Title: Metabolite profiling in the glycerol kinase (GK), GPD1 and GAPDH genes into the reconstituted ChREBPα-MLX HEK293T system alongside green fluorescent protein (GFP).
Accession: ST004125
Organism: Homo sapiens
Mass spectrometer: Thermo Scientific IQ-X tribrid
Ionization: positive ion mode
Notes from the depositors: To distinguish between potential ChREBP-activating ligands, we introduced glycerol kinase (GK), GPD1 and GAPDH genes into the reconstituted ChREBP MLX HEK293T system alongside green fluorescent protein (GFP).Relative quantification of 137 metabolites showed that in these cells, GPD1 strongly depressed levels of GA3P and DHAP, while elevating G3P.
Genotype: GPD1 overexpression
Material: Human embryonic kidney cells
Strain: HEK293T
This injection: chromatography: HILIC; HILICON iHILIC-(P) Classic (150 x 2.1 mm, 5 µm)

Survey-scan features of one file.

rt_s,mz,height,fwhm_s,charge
173,332.244,6.5e4,29,-
175,193.108,7.7e4,11,-
176,90.055,6.2e5,21,-
176,83.060,3.8e5,24,-
176,102.128,3.8e5,15,-
176,226.082,3.4e5,26,-
176,125.071,3.1e5,47,-
176,447.215,2.9e5,23,-
176,263.096,2.5e5,12,1
176,324.092,2.5e5,26,-
176,176.038,2.0e5,40,-
176,124.076,1.8e5,12,-
176,305.125,1.8e5,14,-
176,217.082,8.7e4,26,-
176,323.096,6.7e4,26,-
176,282.120,6.2e4,9,-
176,242.175,4.8e4,12,-
176,117.066,4.7e4,79,-
176,230.104,4.5e4,50,-
176,362.048,4.5e4,20,-
176,245.113,4.4e4,14,-
176,419.184,4.2e4,8,-
176,551.190,4.0e4,8,-
176,247.129,3.7e4,5,-
176,759.573,3.6e4,55,-
176,243.117,3.6e4,25,-
176,267.103,3.6e4,6,-
178,194.118,2.2e5,50,-
178,218.067,6.4e4,9,-
178,139.915,5.8e4,17,-
178,220.145,3.7e4,17,-
179,246.115,7.8e4,51,-
179,123.941,6.2e4,18,-
182,86.060,3.3e5,12,-
182,99.055,2.6e5,12,-
182,229.103,2.4e5,101,-
182,152.107,4.7e4,17,-
182,373.209,3.9e4,26,-
182,191.111,3.8e4,34,-
182,291.254,3.6e4,29,-
184,148.097,1.6e5,11,-
185,112.039,3.7e4,9,-
187,98.071,6.6e5,8,-
187,85.076,5.1e5,8,-
187,103.087,3.8e5,12,-
187,101.071,3.1e5,18,-
187,122.071,9.6e4,13,-
187,113.071,7.0e4,15,-
187,216.123,5.9e4,20,-
187,115.087,5.8e4,8,-
188,128.954,9.7e4,9,-
188,144.928,8.8e4,15,-
188,107.967,7.3e4,11,-
188,208.133,5.6e4,14,-
188,78.956,4.3e4,13,-
191,119.082,3.8e5,13,-
191,137.046,2.8e5,15,1
191,126.103,7.4e4,13,-
191,87.092,4.2e4,18,-
193,144.138,4.0e4,13,-
194,98.071,7.2e5,7,-
194,258.170,2.5e5,23,1
194,99.055,2.0e5,13,-
194,321.060,5.2e4,18,-
194,144.077,4.2e4,18,-
194,128.118,4.1e4,18,-
196,74.060,1.0e5,19,-
196,215.103,5.3e4,53,-
196,302.197,3.9e4,28,-
197,220.109,2.2e5,27,-
197,286.104,4.6e4,10,-
199,206.118,6.5e5,15,1
199,272.186,2.9e5,19,1
199,280.056,1.2e5,7,-
199,264.082,1.0e5,6,-
199,304.212,9.0e4,28,1
199,154.061,5.8e4,15,-
199,182.056,5.3e4,50,-
199,110.060,4.8e4,12,-
200,246.158,1.4e5,25,-
205,98.024,3.6e4,25,-
206,187.097,8.4e4,19,-
206,212.103,5.5e4,51,-
206,221.134,4.0e4,6,-
208,151.062,2.5e5,10,1
208,99.055,2.3e5,12,-
208,125.071,2.1e5,9,-
208,283.104,1.2e5,13,-
208,484.175,7.3e4,25,-
208,357.095,5.6e4,31,-
208,486.174,5.3e4,31,-
208,220.145,5.1e4,22,-
208,181.106,3.7e4,6,-
209,85.076,3.9e5,6,-
209,98.071,2.6e5,9,-
209,126.103,8.5e4,9,-
209,122.071,6.3e4,12,-
210,220.128,4.9e5,22,-
210,230.085,2.9e5,13,1
210,220.134,2.4e5,12,1
210,220.098,7.5e4,22,-
210,260.072,5.7e4,34,-
210,212.104,3.8e4,13,-
210,470.201,3.8e4,21,-
212,251.078,3.8e5,12,1
212,137.046,2.3e5,13,-
212,289.034,1.3e5,12,-
212,273.060,4.5e4,15,-
215,150.113,3.7e5,9,1
215,245.113,4.0e4,16,-
216,90.055,6.4e5,13,-
216,318.136,5.5e5,44,1
216,83.060,4.4e5,29,-
216,144.982,4.1e5,58,1
216,356.092,3.4e5,32,-
216,184.097,2.8e5,35,1
216,312.131,2.8e5,13,1
216,125.071,2.5e5,25,-
216,172.097,2.3e5,9,1
216,221.116,2.3e5,51,-
216,485.171,1.9e5,29,-
216,469.197,1.9e5,32,-
216,92.037,1.7e5,88,-
216,340.118,1.7e5,29,1
216,217.119,1.7e5,23,-
216,175.108,1.6e5,19,-
216,317.140,1.6e5,22,-
216,436.230,1.6e5,20,1
216,248.128,1.5e5,18,1
216,224.128,1.5e5,19,-
216,461.211,1.1e5,22,-
216,355.096,7.9e4,22,-
216,121.966,6.0e4,83,-
216,468.201,5.5e4,19,-
216,352.107,5.2e4,19,-
216,116.034,5.1e4,60,-
216,339.122,5.1e4,21,-
216,192.087,5.0e4,23,-
216,405.200,4.9e4,22,-
216,180.088,4.7e4,12,-
216,171.068,4.5e4,12,-
216,296.030,4.5e4,28,-
216,350.087,4.3e4,9,-
216,369.214,4.2e4,20,-
216,378.074,4.1e4,16,-
216,280.097,4.0e4,23,-
216,277.095,4.0e4,28,-
216,262.074,3.6e4,18,-
218,86.060,3.1e5,25,-
219,98.071,3.1e5,4,-
219,264.082,7.5e4,13,-
219,257.150,6.9e4,56,-
219,134.111,4.6e4,12,-
221,86.097,3.3e5,12,1
221,85.076,2.5e5,12,-
221,238.108,8.0e4,23,-
221,231.139,7.5e4,10,-
221,361.214,6.2e4,9,-
221,140.082,4.8e4,7,-
221,160.114,4.4e4,7,-
221,116.107,3.8e4,13,-
222,86.060,4.6e5,7,-
222,128.071,4.1e5,64,-
222,377.146,3.6e5,10,1
222,162.076,3.1e5,25,1
222,119.082,2.9e5,12,-
222,144.066,2.5e5,20,-
222,99.055,2.3e5,17,-
222,101.071,2.2e5,13,-
222,203.139,2.0e5,23,-
222,158.154,1.9e5,165,-
222,209.129,1.9e5,15,-
222,103.087,1.8e5,10,-
222,155.082,1.7e5,22,-
222,146.980,1.6e5,64,-
222,194.154,1.2e5,97,-
222,400.245,1.0e5,18,-
222,266.139,8.6e4,17,-
222,306.264,8.6e4,12,-
222,482.406,8.4e4,25,-
222,310.202,8.1e4,22,-
222,438.380,6.8e4,28,-
222,87.055,6.4e4,12,-
222,76.039,6.2e4,32,-
222,191.092,5.9e4,12,-
222,105.074,5.9e4,81,-
222,237.124,5.4e4,50,-
222,394.353,5.3e4,18,-
222,110.071,4.9e4,12,-
222,200.128,4.9e4,7,-
222,227.103,4.7e4,22,-
222,570.458,4.7e4,13,-
222,171.068,4.6e4,10,-
222,298.081,4.4e4,10,-
222,614.484,4.4e4,13,-
222,290.270,4.3e4,35,-
222,241.155,4.3e4,40,-
222,155.154,4.2e4,32,-
222,383.218,4.1e4,25,-
222,236.051,4.1e4,17,-
